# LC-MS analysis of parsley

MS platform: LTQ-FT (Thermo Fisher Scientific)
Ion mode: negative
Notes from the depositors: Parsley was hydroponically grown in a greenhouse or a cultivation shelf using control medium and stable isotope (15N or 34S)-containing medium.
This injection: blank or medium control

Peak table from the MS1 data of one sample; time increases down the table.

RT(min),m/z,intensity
82.18,552.7338,2.6e3
82.27,614.1681,2.8e3
82.32,614.1588,3.0e3
82.46,690.9174,2.6e3
82.64,405.2678,3.2e3
82.83,391.2884,3.8e3
82.97,407.2833,3.7e3
82.97,614.1722,3.3e3
83.20,476.9788,3.7e3
83.29,614.1577,2.8e3
83.43,403.2521,5.8e3
83.43,690.9409,2.9e3
83.43,552.7548,2.7e3
83.53,690.9645,3.3e3
83.81,614.1852,3.0e3
83.81,405.2677,2.8e3
83.95,407.2833,3.1e3
84.04,552.7592,2.8e3
84.09,614.1745,3.2e3
84.13,690.9486,2.7e3
84.55,550.1410,2.8e3
84.60,614.1557,2.6e3
84.65,690.8898,2.6e3
84.79,421.2626,1.0e4
85.07,357.2466,4.4e3
85.07,690.9047,2.7e3
85.34,784.4479,3.4e3
85.34,492.1263,2.8e3
85.48,690.9383,2.9e3
85.53,453.2708,5.6e3
85.53,552.7512,2.6e3
85.66,407.2833,3.2e3
86.08,614.1581,3.0e3
86.13,690.9279,3.2e3
86.13,614.1695,3.2e3
86.13,552.7471,2.6e3
86.32,690.9147,2.6e3
86.69,614.1601,3.0e3
86.74,614.1731,3.1e3
86.74,690.9423,2.6e3
86.83,614.1614,2.6e3
86.92,614.1286,2.9e3
87.02,391.2884,4.2e3
87.16,688.9490,3.3e3
87.16,614.1495,3.2e3
87.20,614.1857,2.7e3
87.39,802.5599,4.4e3
87.53,614.1577,2.6e3
87.67,614.1663,3.1e3
87.67,690.9332,3.1e3
87.76,389.2727,3.0e3
87.85,784.4478,4.2e3
87.85,690.9188,3.4e3
87.85,550.1410,2.8e3
87.90,481.1367,2.7e3
88.04,552.7390,2.7e3
88.04,614.1486,2.7e3
88.08,614.1669,2.8e3
88.17,243.1967,3.0e3
88.36,690.9234,2.7e3
88.41,614.1572,3.5e3
88.41,690.9349,3.0e3
88.45,784.4474,3.1e3
88.59,391.2884,4.1e3
88.68,614.1475,2.9e3
88.77,690.9051,2.6e3
89.28,526.9758,5.0e3
89.28,614.1572,3.3e3
89.28,552.7430,2.7e3
89.42,690.9135,3.1e3
89.61,614.1762,2.8e3
89.92,614.1626,3.6e3
89.92,690.9325,3.4e3
89.92,552.7507,3.0e3
90.15,430.9732,8.6e4
90.15,614.1692,3.0e3
90.20,494.9691,9.5e4
90.33,443.2420,2.6e3
90.46,690.9144,3.4e3
90.46,331.2489,3.0e3
90.46,552.7323,2.6e3
90.55,407.2833,4.7e3
90.60,403.2521,3.7e3
90.60,614.1493,3.4e3
91.33,391.2884,4.4e3
91.33,614.1589,3.4e3
91.33,552.7438,2.6e3
91.47,690.9471,3.1e3
91.47,614.1797,2.9e3
91.70,690.9120,2.7e3
91.80,359.2622,3.7e3
91.93,614.1556,3.8e3
91.93,1381.8106,2.6e3
92.44,690.9242,3.4e3
92.57,407.2653,4.0e3
92.57,614.1635,3.1e3
92.57,690.9321,3.0e3
92.80,614.1460,3.3e3
92.80,690.9107,2.9e3
92.80,552.7327,2.7e3
